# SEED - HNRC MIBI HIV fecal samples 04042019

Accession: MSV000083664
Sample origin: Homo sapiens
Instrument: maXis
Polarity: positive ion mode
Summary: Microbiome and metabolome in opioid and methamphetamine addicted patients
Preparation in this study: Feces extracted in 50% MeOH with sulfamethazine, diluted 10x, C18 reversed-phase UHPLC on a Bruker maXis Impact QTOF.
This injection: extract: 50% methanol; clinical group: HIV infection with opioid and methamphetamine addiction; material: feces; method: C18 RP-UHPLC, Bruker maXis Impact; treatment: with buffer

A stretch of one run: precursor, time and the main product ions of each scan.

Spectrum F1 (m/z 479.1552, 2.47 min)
120.068;3 / 479.154;100

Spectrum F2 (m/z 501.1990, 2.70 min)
72.081;9 / 129.103;18 / 171.111;6 / 200.139;8 / 217.104;6 / 226.122;6 / 263.058;5 / 297.160;6 / 305.159;9 / 307.078;9 / 308.087;5 / 325.091;9 / 326.097;7 / 331.176;5 / 349.184;12 / 351.105;8 / 369.118;14 / 393.156;5 / 393.211;51 / 394.208;13 / 457.177;5 / 501.195;100

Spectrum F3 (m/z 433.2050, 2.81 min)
86.099;5 / 110.067;7 / 129.103;8 / 136.077;10 / 139.086;5 / 183.153;5 / 278.129;4 / 379.079;5 / 433.207;100

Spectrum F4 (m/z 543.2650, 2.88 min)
70.066;8 / 110.072;25 / 182.081;4 / 185.163;4 / 195.089;9 / 215.138;5 / 233.130;4 / 237.136;5 / 279.134;100 / 280.139;20 / 302.099;3 / 306.118;4 / 324.130;6 / 336.204;21 / 337.207;6 / 393.225;5 / 439.159;17 / 440.162;5 / 482.197;6 / 510.192;14 / 511.202;4 / 522.266;5

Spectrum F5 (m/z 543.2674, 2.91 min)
70.066;21 / 110.072;45 / 129.103;5 / 164.116;4 / 182.081;4 / 195.088;12 / 237.137;5 / 265.131;4 / 279.134;100 / 280.138;17 / 294.157;4 / 318.191;6 / 324.130;10 / 336.205;23 / 337.206;6 / 393.224;5 / 439.159;30 / 440.154;5 / 482.202;7 / 510.193;13 / 511.199;5 / 522.271;6

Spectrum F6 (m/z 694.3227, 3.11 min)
127.086;5 / 141.104;22 / 169.098;93 / 170.102;6 / 175.094;5 / 182.081;12 / 186.124;29 / 187.128;5 / 203.086;7 / 214.119;16 / 300.140;26 / 311.176;4 / 313.123;45 / 314.126;8 / 315.115;5 / 318.149;6 / 382.205;5 / 414.189;5 / 481.212;100 / 482.214;22 / 483.227;6 / 513.249;5

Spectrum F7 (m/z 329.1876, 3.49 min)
89.061;66 / 133.088;100 / 177.112;92

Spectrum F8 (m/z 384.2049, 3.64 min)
89.061;42 / 111.043;2 / 127.038;2 / 133.086;18 / 134.090;2 / 144.076;4 / 177.114;9 / 178.116;4 / 189.044;3 / 218.107;3 / 221.136;3 / 240.112;3 / 261.126;3 / 287.144;4 / 347.165;3 / 381.697;9 / 384.206;100

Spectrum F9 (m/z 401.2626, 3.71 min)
87.045;9 / 89.060;100 / 102.068;21 / 120.080;17 / 124.080;10 / 129.100;9 / 131.071;9 / 133.087;75 / 144.075;21 / 166.090;10 / 177.113;49 / 178.117;13 / 189.044;12 / 196.085;18 / 205.090;7 / 207.053;9 / 221.137;9 / 229.157;12 / 233.069;10 / 240.107;11 / 321.121;11 / 381.197;13

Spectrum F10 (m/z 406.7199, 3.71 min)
86.097;8 / 89.060;21 / 129.103;13 / 133.087;19 / 166.087;5 / 177.112;14 / 406.719;100

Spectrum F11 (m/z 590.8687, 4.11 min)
89.060;16 / 102.068;3 / 124.081;2 / 133.086;25 / 144.077;4 / 155.099;3 / 177.113;11 / 221.139;4 / 343.167;51 / 344.174;100 / 345.179;19 / 468.251;30 / 469.257;17 / 470.265;5

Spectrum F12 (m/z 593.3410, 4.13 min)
89.061;2 / 133.087;3 / 166.088;2 / 271.149;2 / 285.163;2 / 343.169;55 / 344.176;100 / 345.182;48 / 346.186;9 / 468.254;18 / 469.260;20 / 470.269;70 / 471.272;17 / 472.276;2 / 591.322;2 / 593.338;34

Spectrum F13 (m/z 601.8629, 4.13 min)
73.031;5 / 80.056;12 / 87.045;9 / 89.061;72 / 102.068;24 / 124.082;25 / 133.087;100 / 144.078;13 / 146.096;10 / 155.100;7 / 166.090;12 / 177.114;43 / 178.117;5 / 188.106;8 / 199.125;5 / 221.138;10 / 347.186;6 / 348.196;5 / 472.274;8 / 473.279;14 / 598.361;10 / 599.367;8

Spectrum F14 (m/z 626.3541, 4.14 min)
89.060;6 / 133.087;8 / 144.078;7 / 166.092;6 / 177.114;6 / 188.104;2 / 221.140;3 / 301.159;1 / 343.166;1 / 344.177;4 / 468.254;8 / 469.258;2 / 478.994;1 / 541.010;2 / 593.337;6 / 594.341;2 / 595.346;1 / 622.039;1 / 623.036;23 / 623.342;1 / 624.037;5 / 626.353;100

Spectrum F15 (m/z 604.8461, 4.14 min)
73.029;6 / 80.056;10 / 87.045;18 / 89.061;63 / 102.068;15 / 117.091;4 / 120.079;4 / 124.082;24 / 129.103;6 / 131.072;8 / 133.087;100 / 134.092;8 / 144.078;10 / 146.095;12 / 155.101;9 / 166.090;7 / 175.099;4 / 177.113;34 / 178.118;7 / 188.108;4 / 221.140;7 / 604.842;71

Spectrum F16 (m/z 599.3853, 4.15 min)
126.093;2 / 166.088;5 / 180.104;2 / 345.184;35 / 346.188;44 / 347.191;7 / 470.269;31 / 471.273;100 / 472.276;22 / 473.278;3 / 595.354;2 / 596.357;83 / 597.360;30

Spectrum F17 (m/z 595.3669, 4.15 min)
126.095;3 / 166.092;5 / 180.107;3 / 303.181;2 / 344.184;5 / 345.192;60 / 346.195;14 / 470.280;100 / 471.283;31 / 472.286;5 / 595.367;68

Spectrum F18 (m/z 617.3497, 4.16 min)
89.063;6 / 133.090;12 / 148.078;15 / 177.117;8 / 190.089;26 / 202.090;41 / 281.170;6 / 315.178;22 / 327.178;19 / 367.174;16 / 393.983;7 / 448.271;7 / 456.002;7 / 470.281;6 / 476.007;6 / 478.006;12 / 492.262;69 / 493.266;19 / 508.229;7 / 540.023;28 / 558.034;11 / 617.349;100

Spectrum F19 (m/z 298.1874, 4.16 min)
83.088;60 / 124.079;30 / 126.093;57 / 152.074;38 / 166.091;100 / 178.091;24 / 180.110;29 / 211.128;21 / 212.137;17 / 213.146;18 / 225.144;28 / 227.161;17 / 241.181;14 / 252.131;10 / 269.138;9 / 270.140;11 / 271.154;19 / 272.161;30 / 273.168;17 / 284.157;21 / 285.170;95 / 286.169;28

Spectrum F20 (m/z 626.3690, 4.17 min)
80.057;3 / 89.063;15 / 102.070;7 / 124.083;4 / 133.090;32 / 144.083;4 / 146.097;4 / 173.133;2 / 177.118;12 / 394.983;2 / 468.266;3 / 476.014;3 / 477.007;3 / 478.003;2 / 479.008;4 / 540.026;3 / 541.023;11 / 542.019;3 / 622.048;5 / 623.049;100 / 624.052;40 / 626.367;60

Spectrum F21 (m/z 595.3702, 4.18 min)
126.096;3 / 166.092;6 / 180.109;3 / 303.181;2 / 344.185;4 / 345.194;72 / 346.197;15 / 470.282;100 / 471.285;32 / 472.288;5 / 595.370;64

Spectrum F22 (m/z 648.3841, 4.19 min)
89.064;6 / 122.072;1 / 129.106;1 / 133.091;11 / 134.096;1 / 144.082;7 / 166.096;3 / 169.138;1 / 175.101;1 / 177.118;9 / 178.125;1 / 188.110;3 / 210.122;1 / 221.145;2 / 232.136;1 / 265.171;1 / 419.235;1 / 617.355;1 / 645.376;3 / 645.877;1 / 646.361;1 / 648.385;100

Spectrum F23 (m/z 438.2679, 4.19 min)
89.063;65 / 102.070;40 / 124.089;16 / 133.091;100 / 144.081;37 / 166.094;33 / 177.120;49 / 189.048;20 / 196.095;20 / 221.148;15 / 227.108;14 / 233.080;28 / 277.112;20 / 349.189;15

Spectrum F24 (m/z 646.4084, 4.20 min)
73.032;9 / 86.099;5 / 87.047;10 / 89.064;55 / 90.066;5 / 102.072;14 / 117.097;6 / 122.068;6 / 124.086;27 / 129.107;16 / 131.076;7 / 133.090;100 / 144.082;28 / 146.099;8 / 155.103;13 / 166.095;12 / 168.112;5 / 175.103;9 / 177.119;47 / 199.134;7 / 221.147;15 / 644.029;14

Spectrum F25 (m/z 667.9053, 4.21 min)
87.045;8 / 89.061;64 / 90.064;5 / 102.067;7 / 124.082;7 / 131.071;7 / 133.087;100 / 136.077;6 / 144.080;49 / 155.099;9 / 166.092;26 / 168.111;8 / 175.100;10 / 177.115;55 / 178.116;16 / 188.107;13 / 199.129;6 / 210.118;11 / 221.141;20 / 309.200;9 / 569.329;6 / 622.034;8

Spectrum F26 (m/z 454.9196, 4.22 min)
80.055;19 / 89.060;60 / 110.074;12 / 133.088;62 / 144.082;21 / 177.117;33 / 188.104;14 / 437.245;12 / 452.915;20 / 454.920;100

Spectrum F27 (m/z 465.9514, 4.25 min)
74.030;17 / 89.061;81 / 110.073;17 / 131.069;16 / 133.086;100 / 166.089;27 / 174.072;19 / 177.111;67 / 196.085;24 / 207.053;17 / 233.071;21 / 243.120;29 / 452.907;21

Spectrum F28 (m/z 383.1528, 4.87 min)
258.132;8 / 259.136;33 / 260.140;8 / 266.071;12 / 267.082;43 / 268.085;9 / 269.077;11 / 281.092;20 / 282.082;5 / 282.105;16 / 284.105;8 / 294.107;13 / 296.096;6 / 337.109;100 / 338.115;24 / 339.108;31 / 383.150;56

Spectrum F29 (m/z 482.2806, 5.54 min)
297.113;10 / 417.228;9 / 437.265;100 / 438.266;20 / 482.283;95

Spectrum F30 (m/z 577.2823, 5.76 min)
142.939;20 / 311.127;100 / 312.129;12 / 313.128;6
